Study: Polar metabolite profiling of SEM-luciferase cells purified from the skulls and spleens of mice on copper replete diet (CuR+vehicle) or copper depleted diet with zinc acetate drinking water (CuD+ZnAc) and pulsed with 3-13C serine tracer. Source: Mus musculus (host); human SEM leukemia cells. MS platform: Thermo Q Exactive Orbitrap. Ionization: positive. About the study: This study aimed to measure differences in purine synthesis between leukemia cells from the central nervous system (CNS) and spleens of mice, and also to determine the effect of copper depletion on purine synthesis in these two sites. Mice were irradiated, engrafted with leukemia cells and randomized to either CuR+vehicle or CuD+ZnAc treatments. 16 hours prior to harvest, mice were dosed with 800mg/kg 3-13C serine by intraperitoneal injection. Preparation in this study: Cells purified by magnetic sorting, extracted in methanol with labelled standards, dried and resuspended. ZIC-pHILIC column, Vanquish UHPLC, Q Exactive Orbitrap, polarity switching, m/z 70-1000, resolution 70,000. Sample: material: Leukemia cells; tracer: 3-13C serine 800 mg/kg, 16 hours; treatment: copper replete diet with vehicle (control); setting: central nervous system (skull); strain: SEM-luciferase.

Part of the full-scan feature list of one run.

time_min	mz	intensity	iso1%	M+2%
8.07	116.106	4.1e5	-	-
8.07	205.128	3.5e5	-	-
8.07	270.095	2.2e5	-	-
8.07	116.143	1.8e5	-	-
8.08	147.069	1.3e6	-	-
8.08	182.164	3.5e5	-	-
8.08	158.096	2.5e5	-	-
8.10	169.057	1.1e6	-	-
8.10	332.547	8.2e5	-	-
8.10	73.788	7.4e5	-	-
8.10	268.077	7.3e5	-	-
8.10	437.067	4.9e5	-	-
8.10	245.074	4.4e5	-	-
8.10	438.353	3.4e5	-	-
8.10	247.088	3.0e5	-	-
8.10	276.186	3.0e5	-	-
8.10	221.000	2.9e5	-	-
8.12	125.983	9.3e5	-	-
8.12	73.790	9.0e5	-	-
8.12	848.098	8.9e5	35	-
8.12	473.055	8.1e5	-	-
8.12	147.027	7.6e5	-	-
8.12	495.079	5.3e5	-	-
8.12	560.045	3.4e5	-	-
8.14	522.086	1.3e6	24	-
8.14	126.014	1.0e6	-	-
8.14	833.116	8.7e5	37	-
8.14	110.027	7.6e5	-	-
8.14	85.047	7.0e5	-	-
8.14	185.058	5.8e5	-	-
8.14	647.100	5.4e5	-	-
8.14	130.009	4.7e5	-	-
8.14	772.117	4.4e5	-	-
8.14	413.984	4.1e5	-	-
8.14	73.900	3.0e5	-	-
8.14	102.074	2.5e5	-	-
8.16	112.086	1.3e6	-	-
8.16	538.987	9.0e5	-	-
8.16	590.078	6.8e5	-	-
8.16	163.977	5.9e5	-	-
8.16	130.088	5.7e5	-	-
8.16	542.034	5.7e5	-	-
8.16	399.014	5.6e5	-	-
8.16	656.054	5.4e5	-	-
8.16	266.079	3.5e5	-	-
8.16	73.901	3.4e5	-	-
8.16	131.055	3.1e5	-	-
8.16	250.086	3.0e5	-	-
8.18	126.059	1.2e6	-	-
8.18	149.082	5.4e5	-	-
8.18	80.964	5.2e5	-	-
8.18	630.040	4.7e5	-	-
8.18	138.068	3.5e5	-	-
8.18	275.006	3.1e5	-	-
8.20	688.554	1.3e6	61	16
8.20	802.081	1.3e6	-	-
8.20	832.589	1.2e6	58	-
8.20	697.067	1.2e6	54	-
8.20	944.127	9.8e5	-	-
8.20	147.123	9.5e5	-	-
8.20	648.028	8.9e5	-	-
8.20	574.530	8.8e5	35	-
8.20	393.058	8.1e5	-	-
8.20	896.099	7.8e5	-	-
8.20	643.072	6.5e5	-	-
8.20	813.571	6.3e5	-	-
8.20	895.100	6.1e5	-	-
8.20	768.591	5.4e5	138	-
8.20	819.107	5.2e5	-	-
8.20	893.108	4.6e5	-	-
8.20	306.252	4.5e5	-	-
8.20	771.991	4.0e5	-	-
8.20	83.454	3.5e5	-	-
8.20	83.453	3.3e5	-	-
8.22	768.089	1.3e6	57	-
8.22	824.062	1.3e6	43	52
8.22	634.559	1.2e6	50	-
8.22	147.085	9.0e5	-	-
8.22	635.558	8.9e5	-	-
8.22	252.029	8.7e5	-	-
8.22	147.064	7.7e5	-	-
8.22	699.544	7.5e5	52	-
8.22	563.539	6.9e5	-	-
8.22	147.088	6.2e5	-	-
8.22	110.007	5.2e5	-	-
8.22	689.055	4.3e5	-	-
8.22	336.997	4.1e5	-	-
8.22	958.610	3.7e5	-	-
8.22	90.056	3.6e5	-	-
8.22	337.079	3.5e5	-	-
8.22	927.098	3.5e5	-	-
8.22	395.003	3.2e5	-	-
8.24	449.024	1.4e6	-	-
8.24	131.046	1.2e6	-	-
8.24	637.037	8.2e5	59	-
8.24	148.081	7.0e5	-	-
8.24	149.999	4.7e5	-	-
8.24	680.446	4.3e5	-	-
8.24	251.019	4.2e5	-	-
8.24	172.152	3.4e5	-	-
8.26	351.040	6.2e5	-	-
8.26	762.053	4.6e5	-	-
8.26	126.009	3.2e5	-	-
8.27	220.078	1.0e6	-	-
8.27	400.007	9.6e5	-	-
8.27	229.114	8.3e5	-	-
8.27	646.974	5.0e5	-	-
8.27	126.033	4.9e5	-	-
8.27	102.074	4.1e5	-	-
8.27	803.083	4.0e5	-	-
8.27	620.402	3.1e5	-	-
8.27	75.031	2.9e5	-	-
8.27	85.052	2.8e5	-	-
8.29	105.104	8.6e5	-	-
8.29	427.043	8.3e5	-	-
8.29	521.961	8.1e5	-	-
8.29	95.012	6.6e5	-	-
8.29	232.077	6.3e5	-	-
8.29	677.064	5.8e5	-	-
8.29	324.022	3.8e5	-	-
8.29	189.030	3.8e5	-	-
8.29	486.042	3.7e5	-	-
8.29	419.059	3.5e5	-	-
8.29	130.040	2.6e5	-	-
8.31	130.056	9.9e5	-	-
8.31	424.562	4.4e5	-	-
8.31	91.713	3.4e5	-	-
8.31	131.162	3.2e5	-	-
8.31	362.169	2.9e5	-	-
8.33	147.028	1.0e6	-	-
8.33	106.086	4.6e5	-	-
8.33	113.023	4.1e5	-	-
8.33	211.069	3.7e5	-	-
8.33	154.049	2.6e5	-	-
8.33	133.068	2.5e5	-	-
8.33	80.049	1.7e5	-	-
8.35	190.118	1.1e6	-	-
8.35	369.066	5.6e5	-	-
8.35	487.063	4.4e5	-	-
8.35	94.062	4.3e5	-	-
8.35	206.064	4.1e5	-	-
8.35	444.069	3.6e5	-	-
8.35	598.098	3.4e5	-	-
8.35	362.060	2.4e5	-	-
8.35	159.112	1.8e5	-	-
8.37	104.110	1.3e6	-	-
8.37	344.049	7.2e5	-	-
8.37	301.102	5.9e5	-	-
8.37	217.063	3.7e5	-	-
8.37	173.091	3.6e5	-	-
8.37	174.039	3.0e5	-	-
8.37	272.164	2.9e5	-	-
8.37	314.096	2.8e5	-	-
8.37	136.021	2.2e5	-	-
8.37	166.070	2.2e5	-	-
8.39	361.166	1.3e6	-	-
8.39	198.052	8.5e5	-	-
8.39	258.046	7.6e5	-	-
8.39	360.044	6.8e5	-	-
8.39	276.062	4.0e5	-	-
8.39	664.426	3.7e5	-	-
8.39	259.085	2.3e5	-	-
8.39	379.067	2.0e5	-	-
8.41	333.051	9.3e5	-	-
8.41	177.086	8.3e5	-	-
8.41	270.046	7.3e5	-	-
8.41	360.133	5.1e5	-	-
8.41	210.059	3.0e5	-	-
8.41	304.102	2.7e5	-	-
8.41	302.042	2.1e5	-	-
8.41	625.048	2.1e5	-	-
8.41	120.080	1.8e5	-	-
8.43	126.017	1.2e6	-	-
8.43	323.131	9.1e5	-	-
8.43	191.065	6.1e5	-	-
8.43	233.072	4.5e5	-	-
8.43	339.329	4.2e5	-	-
8.43	377.068	3.0e5	-	-
8.43	239.134	1.7e5	-	-
8.43	200.164	1.6e5	-	-
8.45	378.064	1.1e6	-	-
8.45	129.018	1.1e6	-	-
8.45	333.093	8.1e5	-	-
8.45	190.070	6.4e5	-	-
8.45	189.086	6.3e5	-	-
8.45	388.009	4.3e5	-	-
8.45	361.155	4.1e5	-	-
8.45	249.102	3.8e5	-	-
8.45	74.023	3.8e5	-	-
8.45	224.055	3.4e5	-	-
8.45	596.014	3.1e5	-	-
8.45	111.007	2.9e5	-	-
8.45	83.270	2.4e5	-	-
8.45	373.019	2.2e5	-	-
8.45	238.040	2.2e5	-	-
8.45	278.115	2.1e5	-	-
8.47	104.110	1.3e6	-	-
8.47	284.070	5.8e5	-	-
8.47	412.019	4.7e5	-	-
8.47	157.060	4.0e5	-	-
